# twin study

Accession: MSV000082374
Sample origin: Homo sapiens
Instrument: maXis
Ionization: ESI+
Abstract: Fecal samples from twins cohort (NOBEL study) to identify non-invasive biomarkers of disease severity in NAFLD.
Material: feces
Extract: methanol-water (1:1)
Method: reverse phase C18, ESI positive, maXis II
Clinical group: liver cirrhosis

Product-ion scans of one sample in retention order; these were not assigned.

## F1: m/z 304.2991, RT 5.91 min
304.301: 100 / 80.048: 30 / 117.997: 7 / 276.122: 6 / 243.211: 6 / 286.687: 6 / 120.075: 5 / 302.282: 5 / 180.070: 4 / 166.110: 4

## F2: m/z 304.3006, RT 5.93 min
304.303: 100 / 80.048: 22 / 169.142: 7 / 81.056: 5 / 107.062: 5 / 245.068: 4 / 79.055: 4 / 149.130: 4 / 81.069: 3

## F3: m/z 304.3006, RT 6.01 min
304.301: 100 / 80.047: 30 / 189.163: 8 / 95.082: 6 / 163.150: 5 / 276.121: 4 / 124.046: 4 / 157.003: 3

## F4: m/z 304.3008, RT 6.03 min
304.301: 100 / 222.132: 11 / 79.053: 11 / 253.098: 10 / 147.116: 9 / 185.129: 9 / 80.048: 8 / 111.118: 8 / 95.082: 8 / 190.134: 8

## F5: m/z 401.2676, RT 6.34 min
401.270: 100 / 317.191: 10 / 208.142: 9 / 93.071: 9 / 225.162: 8 / 358.193: 8 / 135.121: 8 / 155.005: 8 / 343.194: 7 / 135.019: 7

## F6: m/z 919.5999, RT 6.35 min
919.600: 100 / 247.932: 23 / 789.989: 15 / 677.975: 8 / 229.923: 7 / 246.922: 7 / 308.265: 5 / 639.349: 5 / 321.927: 4 / 915.650: 4

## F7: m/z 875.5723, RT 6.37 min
875.572: 100 / 307.262: 4 / 871.621: 2 / 501.356: 2 / 448.307: 1 / 872.631: 1 / 544.299: 1 / 308.263: 1 / 401.277: 1 / 595.343: 1

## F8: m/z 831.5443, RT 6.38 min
831.543: 100 / 308.265: 3 / 307.264: 2 / 551.308: 1 / 828.571: 1 / 570.332: 1 / 250.058: 1 / 829.532: 1 / 179.144: 1 / 309.276: 1

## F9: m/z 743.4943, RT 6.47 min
743.493: 100 / 655.441: 5 / 457.317: 4 / 128.073: 3 / 352.287: 3 / 498.243: 3 / 212.092: 3 / 741.478: 3 / 389.301: 3 / 264.079: 3

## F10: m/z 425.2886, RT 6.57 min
425.285: 100 / 131.086: 4 / 165.057: 4 / 179.158: 4 / 203.167: 4 / 147.119: 3 / 149.130: 3 / 165.178: 3 / 246.129: 3 / 163.047: 3

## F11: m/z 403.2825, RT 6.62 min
403.285: 100 / 401.261: 14 / 123.125: 13 / 165.088: 9 / 191.169: 9 / 189.158: 7 / 202.166: 7 / 175.993: 6 / 231.171: 6 / 249.948: 6

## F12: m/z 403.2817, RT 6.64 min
403.286: 100 / 401.281: 19 / 165.090: 12 / 401.368: 11 / 299.232: 9 / 203.174: 8 / 289.305: 8 / 144.078: 6 / 152.991: 6 / 383.305: 5

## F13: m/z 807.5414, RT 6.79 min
807.544: 100 / 308.085: 9 / 804.601: 7 / 610.475: 7 / 291.175: 6 / 284.272: 6 / 83.068: 5 / 263.093: 5 / 132.068: 5 / 318.111: 5

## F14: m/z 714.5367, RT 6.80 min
283.264: 100 / 714.544: 17 / 284.265: 15 / 698.528: 5 / 697.515: 5 / 133.084: 4 / 89.059: 3

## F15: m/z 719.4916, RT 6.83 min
719.493: 100 / 284.266: 3 / 283.265: 2 / 676.467: 2 / 675.474: 2 / 285.271: 2 / 131.083: 2 / 682.295: 2 / 337.101: 2 / 386.292: 2

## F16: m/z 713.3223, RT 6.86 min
395.256: 100 / 713.322: 90 / 396.260: 26

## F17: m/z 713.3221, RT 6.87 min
713.321: 100 / 395.256: 95 / 396.261: 18 / 397.260: 4

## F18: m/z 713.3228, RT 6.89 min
713.324: 100 / 395.257: 66 / 396.261: 14 / 397.260: 2

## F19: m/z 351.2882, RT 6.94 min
351.289: 100 / 105.956: 10 / 316.234: 10 / 118.048: 7 / 135.079: 6 / 203.014: 6 / 251.122: 6

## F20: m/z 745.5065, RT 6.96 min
745.508: 100 / 463.250: 2 / 310.283: 2 / 93.071: 1 / 701.474: 1 / 252.062: 1 / 130.033: 1 / 331.153: 1 / 142.060: 1 / 743.498: 1

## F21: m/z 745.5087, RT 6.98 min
745.510: 100 / 657.459: 8 / 742.477: 8 / 215.175: 6 / 440.326: 6 / 464.271: 5 / 306.286: 5 / 82.062: 5 / 145.094: 4 / 137.058: 4

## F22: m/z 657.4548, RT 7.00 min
657.455: 100 / 655.501: 6 / 375.203: 4 / 133.088: 3 / 655.318: 3 / 655.419: 3 / 310.294: 3 / 655.055: 3 / 176.989: 2 / 341.209: 2

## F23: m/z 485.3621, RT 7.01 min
485.362: 100 / 483.340: 6 / 483.307: 4 / 468.378: 2 / 483.425: 2 / 482.343: 2 / 123.040: 2 / 394.150: 2 / 85.027: 2 / 121.100: 2

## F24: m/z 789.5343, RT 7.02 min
789.532: 100 / 327.232: 7 / 515.334: 6 / 597.467: 5 / 787.560: 5 / 201.162: 4 / 485.373: 4 / 221.159: 4 / 142.942: 4 / 147.118: 4

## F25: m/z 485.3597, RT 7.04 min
485.362: 100 / 483.348: 76 / 483.426: 5 / 281.973: 5 / 482.353: 5 / 203.065: 5 / 483.568: 4 / 81.067: 4 / 273.220: 4 / 474.950: 4

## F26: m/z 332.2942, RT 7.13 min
332.297: 100 / 81.068: 2 / 98.060: 2 / 151.102: 2 / 243.217: 2 / 304.312: 2 / 172.060: 1 / 248.242: 1 / 228.164: 1 / 124.085: 1

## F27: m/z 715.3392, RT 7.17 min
715.339: 100 / 397.272: 28 / 398.274: 11 / 677.341: 5 / 357.276: 5 / 341.051: 4 / 234.046: 4 / 469.322: 4 / 399.283: 3 / 397.333: 3

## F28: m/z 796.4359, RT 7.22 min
796.436: 100 / 778.428: 77 / 270.142: 41 / 422.155: 41 / 779.442: 37 / 284.155: 20 / 780.434: 19 / 268.126: 13 / 344.186: 8 / 271.142: 8

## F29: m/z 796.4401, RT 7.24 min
270.139: 100 / 422.155: 76 / 778.435: 71 / 796.434: 67 / 423.165: 36 / 780.439: 34 / 779.435: 33 / 284.165: 31 / 344.182: 27 / 109.099: 21

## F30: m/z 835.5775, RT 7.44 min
835.577: 100 / 311.298: 4 / 312.300: 3 / 832.605: 2 / 831.612: 2 / 832.548: 1 / 831.534: 1 / 309.125: 1 / 170.061: 1 / 171.067: 1

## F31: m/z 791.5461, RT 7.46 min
791.547: 100 / 312.297: 4 / 311.296: 3 / 507.280: 1 / 787.588: 1 / 313.298: 1 / 789.584: 1 / 788.529: 1 / 89.058: 1 / 787.528: 1

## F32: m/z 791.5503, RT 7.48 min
791.550: 100 / 312.301: 3 / 507.281: 2 / 311.297: 2 / 788.596: 1 / 789.532: 1 / 787.605: 1 / 133.083: 1

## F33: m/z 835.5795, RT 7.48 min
835.577: 100 / 551.311: 4 / 311.293: 3 / 313.309: 3 / 831.621: 3 / 833.564: 2 / 353.061: 2 / 818.494: 2 / 279.239: 2 / 105.075: 2

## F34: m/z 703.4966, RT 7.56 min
703.498: 100 / 700.922: 4 / 700.477: 4 / 311.297: 4 / 699.970: 4 / 313.156: 3 / 81.022: 3 / 315.185: 3 / 419.225: 3 / 311.208: 2

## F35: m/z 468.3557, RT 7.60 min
468.357: 100 / 305.280: 8 / 465.363: 4 / 186.064: 3 / 466.343: 2 / 111.115: 2 / 210.129: 2 / 256.137: 2 / 278.091: 2 / 166.093: 2

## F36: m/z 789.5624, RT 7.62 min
789.567: 100 / 415.279: 29 / 397.271: 29 / 787.538: 8 / 359.287: 6 / 433.288: 6 / 357.275: 5 / 358.279: 5 / 416.284: 5 / 486.271: 4

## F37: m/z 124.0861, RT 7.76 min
124.086: 100 / 83.058: 15 / 80.048: 8

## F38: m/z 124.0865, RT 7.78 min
124.087: 100 / 83.060: 5

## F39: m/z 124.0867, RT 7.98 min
124.086: 100 / 107.061: 5

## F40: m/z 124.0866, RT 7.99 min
124.088: 100 / 81.066: 9 / 83.057: 4

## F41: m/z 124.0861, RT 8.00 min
124.084: 100 / 83.067: 9

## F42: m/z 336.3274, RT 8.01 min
336.328: 100 / 222.075: 2 / 308.332: 2 / 282.268: 2 / 289.245: 1 / 180.922: 1 / 261.218: 1 / 181.037: 1 / 303.309: 1 / 334.165: 1

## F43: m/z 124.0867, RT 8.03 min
124.087: 100 / 124.035: 13 / 123.091: 6 / 123.965: 4

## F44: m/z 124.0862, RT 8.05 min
124.086: 100 / 84.044: 11

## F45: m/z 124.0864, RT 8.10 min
124.086: 100 / 124.038: 14 / 123.084: 11

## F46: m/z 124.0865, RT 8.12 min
124.086: 100 / 124.036: 12 / 123.962: 7 / 124.252: 4

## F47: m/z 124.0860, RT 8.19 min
124.087: 100 / 83.059: 7 / 107.060: 5

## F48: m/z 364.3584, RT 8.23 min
364.354: 100 / 95.085: 11 / 252.185: 8 / 362.689: 7 / 362.153: 6 / 81.034: 5 / 100.113: 4

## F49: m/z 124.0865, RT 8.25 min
124.086: 100 / 83.059: 5

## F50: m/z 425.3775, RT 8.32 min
95.084: 100 / 135.116: 92 / 425.380: 82 / 161.131: 48 / 149.132: 45 / 423.359: 40 / 203.178: 39 / 107.085: 31 / 231.210: 30 / 133.097: 30

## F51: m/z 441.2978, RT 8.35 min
441.301: 100 / 97.102: 19 / 315.164: 11 / 215.159: 10 / 171.006: 10 / 439.353: 9 / 173.101: 9 / 439.306: 8 / 123.043: 8 / 362.285: 8

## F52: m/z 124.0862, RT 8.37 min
124.085: 100 / 79.052: 4

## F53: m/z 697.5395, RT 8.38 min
697.540: 100 / 397.270: 28 / 323.255: 22 / 324.262: 6 / 357.279: 4 / 147.118: 3 / 358.276: 2 / 202.176: 2 / 694.547: 2 / 398.267: 2

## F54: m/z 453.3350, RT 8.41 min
453.331: 100 / 187.036: 86 / 308.169: 14 / 153.093: 12 / 321.204: 12 / 189.036: 11 / 205.043: 11 / 181.049: 10 / 205.201: 10 / 188.035: 9

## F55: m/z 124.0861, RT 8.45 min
124.085: 100 / 83.060: 14

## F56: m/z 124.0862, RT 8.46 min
124.087: 100 / 123.091: 10 / 124.037: 10 / 123.963: 6

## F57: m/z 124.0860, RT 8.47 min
124.086: 100 / 105.946: 4

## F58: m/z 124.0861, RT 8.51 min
124.086: 100 / 83.059: 22

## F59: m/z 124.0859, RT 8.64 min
124.085: 100 / 83.059: 5 / 80.009: 3

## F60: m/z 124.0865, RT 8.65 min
124.087: 100 / 84.043: 3

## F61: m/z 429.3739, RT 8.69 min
429.375: 100 / 165.091: 64 / 177.091: 10 / 219.137: 9 / 191.106: 9 / 205.122: 7 / 187.111: 6 / 166.097: 6 / 373.307: 5 / 163.112: 5

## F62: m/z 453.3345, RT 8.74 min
453.337: 100 / 187.037: 72 / 188.041: 5 / 189.042: 3 / 205.049: 3

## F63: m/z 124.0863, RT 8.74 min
124.085: 100 / 123.091: 11 / 123.968: 5

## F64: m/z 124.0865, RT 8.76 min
124.086: 100 / 83.058: 11

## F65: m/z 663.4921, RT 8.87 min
663.495: 100 / 576.462: 25 / 421.267: 21 / 577.474: 13 / 422.268: 11 / 334.241: 11 / 645.474: 8 / 435.283: 6 / 357.291: 6 / 370.325: 5

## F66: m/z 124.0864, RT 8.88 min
124.087: 100 / 123.095: 10 / 124.055: 7 / 123.963: 5 / 124.035: 5

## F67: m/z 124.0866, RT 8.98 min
124.087: 100 / 83.063: 7

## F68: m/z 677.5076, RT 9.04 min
677.510: 100 / 435.282: 13 / 348.254: 9 / 590.472: 8 / 436.283: 4 / 435.322: 4 / 675.528: 3 / 675.662: 3 / 417.277: 3 / 660.656: 3

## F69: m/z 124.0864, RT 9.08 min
124.087: 100 / 123.089: 11 / 124.032: 3 / 123.966: 3

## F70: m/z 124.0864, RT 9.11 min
124.087: 100 / 83.060: 4

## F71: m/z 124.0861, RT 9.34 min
124.086: 100 / 83.058: 8 / 112.039: 4 / 84.040: 3

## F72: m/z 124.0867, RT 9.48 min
124.085: 100 / 83.059: 3

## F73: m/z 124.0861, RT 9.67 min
124.086: 100 / 83.063: 4

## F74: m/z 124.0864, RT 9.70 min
124.087: 100 / 83.060: 5

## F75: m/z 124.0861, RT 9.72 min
124.086: 100 / 108.053: 6

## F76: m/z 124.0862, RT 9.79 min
124.085: 100 / 123.090: 22 / 123.962: 16

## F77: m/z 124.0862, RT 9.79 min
124.086: 100 / 83.058: 2

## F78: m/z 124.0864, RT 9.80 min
124.087: 100 / 83.060: 10

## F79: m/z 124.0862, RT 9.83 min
124.087: 100 / 123.090: 16 / 124.035: 13 / 123.966: 7 / 124.056: 2

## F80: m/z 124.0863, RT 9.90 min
124.086: 100 / 83.060: 4
